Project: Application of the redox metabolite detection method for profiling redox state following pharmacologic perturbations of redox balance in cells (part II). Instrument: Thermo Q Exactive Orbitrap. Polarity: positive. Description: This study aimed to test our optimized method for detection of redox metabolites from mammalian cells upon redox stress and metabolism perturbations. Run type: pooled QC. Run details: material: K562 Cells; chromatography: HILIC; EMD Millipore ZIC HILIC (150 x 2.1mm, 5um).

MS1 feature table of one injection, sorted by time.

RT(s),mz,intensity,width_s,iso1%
10,193.002,4.3e5,63,-
10,178.986,2.8e5,62,-
10,207.017,2.6e5,61,-
10,194.997,1.7e5,63,-
10,115.964,1.6e5,55,-
11,186.953,2.4e5,75,-
11,238.060,5.7e4,56,-
14,128.953,1.4e5,7,-
14,180.982,1.1e5,58,-
22,129.102,5.0e4,16,-
29,340.284,5.5e4,55,-
29,437.345,5.0e4,52,-
31,149.014,7.8e4,88,-
32,300.169,5.1e4,86,-
47,233.175,5.7e4,77,-
49,74.094,9.6e4,20,-
49,400.243,4.9e4,65,-
55,144.982,6.0e5,86,-
70,74.094,8.7e4,26,-
70,103.956,5.1e4,64,-
70,136.112,4.8e4,24,-
74,224.881,5.5e4,34,-
74,322.295,4.9e4,17,-
83,383.217,5.7e4,83,-
83,194.140,5.5e4,80,-
83,139.112,5.2e4,13,-
87,237.196,6.4e5,38,18
87,212.033,5.8e4,44,-
89,128.954,4.6e5,42,-
89,144.927,9.0e4,34,-
98,690.506,1.0e6,26,-
98,880.582,9.7e5,13,-
98,538.519,9.2e5,15,-
98,856.303,8.3e5,11,-
98,758.220,7.8e5,13,-
98,536.503,7.0e5,11,-
98,77.947,6.0e5,9,-
100,778.538,1.0e6,15,53
100,559.423,1.0e6,9,-
100,573.932,1.0e6,9,-
100,685.203,1.0e6,9,71
100,742.536,9.7e5,15,-
100,93.065,9.6e5,9,-
100,225.185,9.3e5,13,-
100,860.613,9.0e5,15,-
100,862.629,8.6e5,19,-
100,830.566,8.5e5,13,-
100,93.063,8.2e5,11,-
100,799.601,7.9e5,15,-
100,89.950,7.5e5,11,-
100,94.505,7.0e5,9,-
100,94.507,6.9e5,11,-
100,89.841,6.7e5,11,-
100,89.949,6.4e5,11,-
100,89.842,5.5e5,19,-
100,89.617,4.3e5,13,-
100,86.950,4.1e5,15,-
102,842.659,1.0e6,25,-
102,764.594,9.9e5,19,-
102,84.732,9.0e5,19,-
102,722.209,7.9e5,9,-
102,125.000,7.3e5,15,-
102,87.623,7.0e5,23,-
102,764.556,7.0e5,17,-
102,838.626,6.6e5,23,-
102,769.486,6.4e5,11,-
102,489.356,5.7e5,11,-
102,82.954,5.1e5,19,-
102,86.951,5.1e5,17,-
102,87.175,5.0e5,13,-
102,81.616,3.5e5,17,-
104,78.504,1.0e6,15,-
104,84.730,9.1e5,17,-
104,78.502,7.9e5,17,-
104,650.438,7.6e5,11,-
104,786.674,7.5e5,17,-
104,798.633,6.5e5,8,-
104,82.956,6.2e5,21,-
104,822.633,4.9e5,19,-
104,87.621,4.2e5,17,-
106,664.526,9.9e5,11,-
106,760.675,9.2e5,17,-
106,692.520,8.8e5,17,-
106,743.576,8.6e5,15,-
106,820.622,7.4e5,13,-
106,360.180,6.6e5,11,-
106,406.999,5.6e5,8,-
106,401.340,5.6e5,13,-
106,863.632,5.4e5,13,-
106,730.570,5.2e5,17,-
106,728.556,5.2e5,19,-
106,415.211,4.7e5,11,-
106,733.587,4.2e5,11,-
106,83.066,2.9e5,15,-
109,840.644,9.9e5,15,52
109,460.269,9.5e5,15,-
109,502.040,9.0e5,11,-
109,570.355,7.9e5,11,-
109,78.174,7.3e5,21,-
109,550.386,7.2e5,11,-
109,316.320,7.0e5,15,-
109,78.173,5.6e5,23,-
109,726.537,4.8e5,23,-
109,249.184,3.3e5,15,-
111,345.274,1.0e6,8,-
111,456.052,1.0e6,8,-
111,480.308,9.2e5,13,-
111,466.328,7.0e5,13,-
111,787.662,6.8e5,23,-
111,544.339,6.1e5,8,-
111,568.339,5.7e5,11,-
111,483.327,3.1e5,13,-
113,163.075,6.6e5,8,-
113,330.336,6.1e5,17,-
113,480.344,6.1e5,15,-
113,339.263,5.8e5,13,-
113,510.355,4.4e5,17,-
113,843.663,4.1e5,21,-
113,374.063,4.1e5,13,-
113,372.065,3.7e5,17,-
113,400.342,3.7e5,11,-
113,239.127,3.6e5,8,-
113,795.571,3.5e5,13,-
113,510.391,3.2e5,11,-
113,308.206,1.5e5,11,-
115,367.131,9.4e5,8,-
115,438.297,8.7e5,17,-
115,454.292,7.5e5,17,-
115,643.224,7.5e5,13,-
115,209.153,7.2e5,11,-
115,508.375,5.9e5,11,-
115,273.253,5.7e5,9,-
115,88.076,5.2e5,58,-
115,185.165,4.1e5,13,-
115,464.313,3.5e5,11,-
115,213.098,2.3e5,9,-
117,217.107,9.7e5,9,-
117,236.149,6.0e5,9,-
117,714.260,4.0e5,17,-
117,132.102,3.5e5,54,-
117,187.126,3.0e5,54,-
119,371.326,1.0e6,15,-
119,149.060,9.7e5,13,-
119,468.308,6.8e5,15,-
119,161.041,6.4e5,8,-
119,95.040,6.2e5,8,-
119,251.185,5.4e5,8,-
119,483.363,5.3e5,15,-
119,220.133,5.2e5,8,-
119,532.084,5.2e5,8,-
119,423.205,4.4e5,8,-
119,393.158,4.1e5,8,-
119,546.354,3.7e5,13,-
119,163.133,3.4e5,15,-
119,399.357,3.4e5,11,-
121,373.061,9.0e5,8,-
121,476.306,8.7e5,11,-
121,91.053,7.4e5,11,-
121,300.289,7.3e5,17,-
121,520.335,5.6e5,17,-
121,494.141,5.6e5,8,-
121,116.107,5.1e5,28,-
121,159.149,5.0e5,82,-
121,495.327,3.6e5,13,-
121,564.358,3.6e5,8,-
121,81.618,2.5e5,13,-
123,141.139,8.0e5,45,-
123,432.310,7.1e5,11,-
123,686.230,4.8e5,9,-
123,112.076,4.8e5,26,-
123,182.165,4.7e5,54,-
123,274.274,4.5e5,19,-
123,508.376,3.0e5,11,-
123,74.097,2.7e5,17,-
123,758.602,2.0e5,11,-
126,244.190,9.8e5,9,-
126,814.685,8.5e5,45,-
126,184.181,8.1e5,75,-
126,185.165,5.8e5,37,-
126,495.379,5.8e5,11,-
126,289.248,5.2e5,6,-
126,450.320,4.9e5,15,-
126,240.232,3.5e5,11,-
126,308.170,3.3e5,7,-
126,414.299,3.1e5,11,-
126,114.111,2.5e5,24,-
126,466.329,2.2e5,11,-
126,351.100,2.0e5,11,-
128,372.259,9.8e5,6,-
128,760.640,7.3e5,13,-
128,837.619,4.3e5,17,-
128,757.556,4.2e5,9,-
128,786.658,3.9e5,24,-
128,193.143,3.7e5,6,-
128,864.615,3.6e5,19,85
128,764.596,3.5e5,26,-
128,459.067,3.4e5,9,-
128,721.555,3.3e5,11,-
128,146.980,2.9e5,45,-
128,82.955,2.7e5,11,-
